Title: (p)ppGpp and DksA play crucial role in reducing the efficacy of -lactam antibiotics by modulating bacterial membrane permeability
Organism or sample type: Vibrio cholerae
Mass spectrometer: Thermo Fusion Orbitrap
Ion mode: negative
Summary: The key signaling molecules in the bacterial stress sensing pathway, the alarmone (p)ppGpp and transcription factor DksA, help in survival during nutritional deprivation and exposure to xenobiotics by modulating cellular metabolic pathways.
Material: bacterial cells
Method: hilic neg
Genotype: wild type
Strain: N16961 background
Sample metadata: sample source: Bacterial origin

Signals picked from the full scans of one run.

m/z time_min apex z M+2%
174.0230 1.55 1.0e4 - -
300.8693 1.55 7.7e3 - -
93.0344 1.55 7.3e3 - -
188.0564 1.55 6.8e3 - -
287.9945 1.55 6.7e3 - -
102.0195 1.55 6.2e3 - -
314.8851 1.55 5.9e3 - -
844.4152 1.55 5.2e3 - -
261.1280 1.55 5.0e3 - -
416.8475 1.55 4.5e3 - -
138.0559 1.58 4.1e4 - -
760.4540 1.58 3.8e4 - -
660.9580 1.58 2.2e4 - -
142.0202 1.58 1.3e4 - -
701.9948 1.58 1.1e4 - -
116.9723 1.58 9.3e3 - -
112.9878 1.58 9.1e3 - -
346.9283 1.58 7.8e3 - -
102.9566 1.58 7.8e3 - -
182.0459 1.58 7.6e3 - -
715.0038 1.58 7.1e3 - -
453.2286 1.58 7.0e3 - -
380.8894 1.58 6.7e3 - -
91.0300 1.58 6.3e3 - -
123.9019 1.58 6.2e3 - -
108.0215 1.58 5.7e3 - -
317.0992 1.58 5.3e3 - -
190.8611 1.58 4.8e3 - -
96.9696 1.61 4.2e4 - -
98.9667 1.61 1.5e4 - -
259.8164 1.61 1.5e4 - -
241.0830 1.61 1.5e4 - -
135.9208 1.61 8.9e3 - -
163.8973 1.61 8.4e3 - -
144.0664 1.61 7.4e3 - -
129.0192 1.61 5.9e3 - -
348.9255 1.61 5.0e3 - -
255.8222 1.64 4.5e4 - -
257.8193 1.64 4.5e4 - -
330.6999 1.64 3.0e4 - -
764.4415 1.64 2.3e4 - -
788.4410 1.64 2.1e4 1 33
886.2721 1.64 2.1e4 - -
114.9339 1.64 1.6e4 - -
406.6297 1.64 1.6e4 - -
884.2751 1.64 1.6e4 - -
408.6268 1.64 1.4e4 - -
316.7230 1.64 1.3e4 - -
318.7203 1.64 1.2e4 - -
912.2871 1.64 1.2e4 - -
910.2907 1.64 1.1e4 - -
480.5622 1.64 1.0e4 - -
888.2694 1.64 9.9e3 - -
794.3679 1.64 9.3e3 - -
135.9709 1.64 8.7e3 - -
484.5569 1.64 8.3e3 - -
410.6241 1.64 8.0e3 - -
201.8021 1.64 8.0e3 - -
160.9354 1.64 5.8e3 - -
986.2207 1.64 5.4e3 - -
556.4923 1.64 5.0e3 - -
760.4096 1.64 4.8e3 - -
139.0399 1.64 4.8e3 - -
117.9285 1.67 4.2e4 - -
810.3425 1.67 4.1e4 1 70
256.7673 1.67 4.0e4 - -
334.6942 1.67 3.8e4 - -
170.9968 1.67 3.6e4 - -
100.9335 1.67 3.3e4 - -
260.7616 1.67 3.0e4 - -
836.3584 1.67 2.7e4 1 61
718.5395 1.67 2.5e4 1 -
881.6351 1.67 2.5e4 1 47
790.4569 1.67 2.2e4 1 35
335.0765 1.67 1.8e4 - -
94.9807 1.67 1.8e4 - -
329.1528 1.67 1.8e4 - -
720.4362 1.67 1.7e4 - -
336.6916 1.67 1.5e4 - -
144.9233 1.67 1.5e4 - -
681.4269 1.67 1.3e4 - -
671.4661 1.67 1.2e4 - -
651.5702 1.67 1.1e4 1 -
334.0562 1.67 1.1e4 - -
323.0344 1.67 1.1e4 - -
314.7261 1.67 1.0e4 - -
242.7904 1.67 1.0e4 - -
766.4389 1.67 1.0e4 - -
208.0616 1.67 9.4e3 - -
132.9233 1.67 9.3e3 - -
116.9207 1.67 9.1e3 - -
118.9267 1.67 8.4e3 - -
168.8575 1.67 8.2e3 - -
687.5452 1.67 8.1e3 - -
746.4529 1.67 7.7e3 - -
262.7590 1.67 6.2e3 - -
777.5959 1.67 5.5e3 - -
722.4323 1.67 4.8e3 - -
164.8361 1.70 4.4e4 - -
222.9681 1.70 3.3e4 - -
332.0592 1.70 2.9e4 - -
208.9346 1.70 2.2e4 - -
166.9836 1.70 2.0e4 - -
194.0281 1.70 2.0e4 - -
202.9605 1.70 1.3e4 - -
138.8899 1.70 1.3e4 - -
168.8319 1.70 1.2e4 - -
186.1136 1.70 1.1e4 - -
210.9316 1.70 9.9e3 - -
221.9706 1.70 9.7e3 - -
158.8466 1.70 9.5e3 - -
215.1290 1.70 9.2e3 - -
326.1878 1.70 9.1e3 - -
310.0816 1.70 7.9e3 - -
111.0086 1.70 7.7e3 - -
336.1698 1.70 7.1e3 - -
112.8969 1.73 3.8e4 - -
136.8928 1.73 2.8e4 - -
161.0091 1.73 2.3e4 - -
99.9256 1.73 2.2e4 - -
159.9391 1.73 1.3e4 - -
300.1930 1.73 1.1e4 - -
160.8436 1.73 8.4e3 - -
161.8422 1.73 8.4e3 - -
382.8865 1.73 5.1e3 - -
173.0042 1.76 7.2e3 - -
166.0509 1.79 3.6e4 - -
846.3149 1.79 1.7e4 - -
844.2376 1.79 1.5e4 - -
949.7445 1.79 1.4e4 - -
310.2334 1.79 9.8e3 - -
947.7485 1.79 7.4e3 - -
182.0225 1.82 8.2e3 - -
308.2364 1.85 2.7e4 - -
216.9055 1.85 1.5e4 - -
843.2388 1.88 2.2e4 - -
842.2404 1.88 1.4e4 - -
515.3271 1.88 9.9e3 - -
340.9462 1.88 8.1e3 - -
93.0456 1.88 7.4e3 - -
879.6524 1.88 6.2e3 - -
460.9927 1.91 3.1e4 - -
515.9928 1.91 2.7e4 - -
783.0061 1.91 2.3e4 1 -
872.6768 1.91 2.0e4 - -
461.9911 1.91 1.6e4 3 -
702.9755 1.91 1.6e4 - -
553.3257 1.91 1.4e4 - -
949.2450 1.91 1.4e4 1 -
927.6765 1.91 1.4e4 - -
803.3366 1.91 1.1e4 - -
988.9881 1.91 1.1e4 - -
820.3393 1.91 1.0e4 - -
800.0083 1.91 9.6e3 - -
943.7627 1.91 8.9e3 - -
474.4528 1.91 7.0e3 - -
785.0032 1.94 2.9e4 - -
660.6631 1.94 2.2e4 - -
844.3175 1.94 2.1e4 - -
642.3301 1.94 1.7e4 - -
871.3455 1.94 1.6e4 - -
800.6742 1.94 1.6e4 - -
836.7578 1.94 1.5e4 2 -
714.5460 1.94 1.4e4 - -
639.6668 1.94 1.3e4 - -
950.7435 1.94 1.2e4 - -
675.0022 1.94 1.2e4 - -
728.6719 1.94 1.0e4 - -
844.7370 1.94 9.9e3 - -
948.0071 1.94 9.8e3 - -
943.3481 1.94 9.6e3 - -
841.2416 1.94 9.4e3 - -
732.6667 1.94 8.7e3 - -
976.6860 1.94 8.1e3 - -
984.9941 1.94 7.6e3 - -
838.5060 1.97 4.2e4 2 -
837.5072 1.97 4.1e4 - -
659.9978 1.97 2.8e4 - -
659.3319 1.97 2.6e4 - -
676.9997 1.97 2.5e4 - -
843.6514 1.97 2.4e4 - -
978.0179 1.97 2.3e4 - -
873.3419 1.97 2.3e4 - -
692.6703 1.97 2.2e4 - -
840.6697 1.97 2.1e4 - -
641.6645 1.97 2.1e4 - -
676.3341 1.97 2.0e4 - -
767.3351 1.97 2.0e4 - -
658.0009 1.97 2.0e4 - -
678.3312 1.97 1.9e4 - -
834.0129 1.97 1.8e4 2 -
786.3345 1.97 1.8e4 - -
516.6584 1.97 1.6e4 - -
250.9765 1.97 1.5e4 - -
161.9051 1.97 1.5e4 - -
874.6740 1.97 1.5e4 - -
890.0117 1.97 1.4e4 2 -
214.9085 1.97 1.2e4 - -
479.3261 1.97 1.1e4 - -
698.6616 1.97 1.1e4 - -
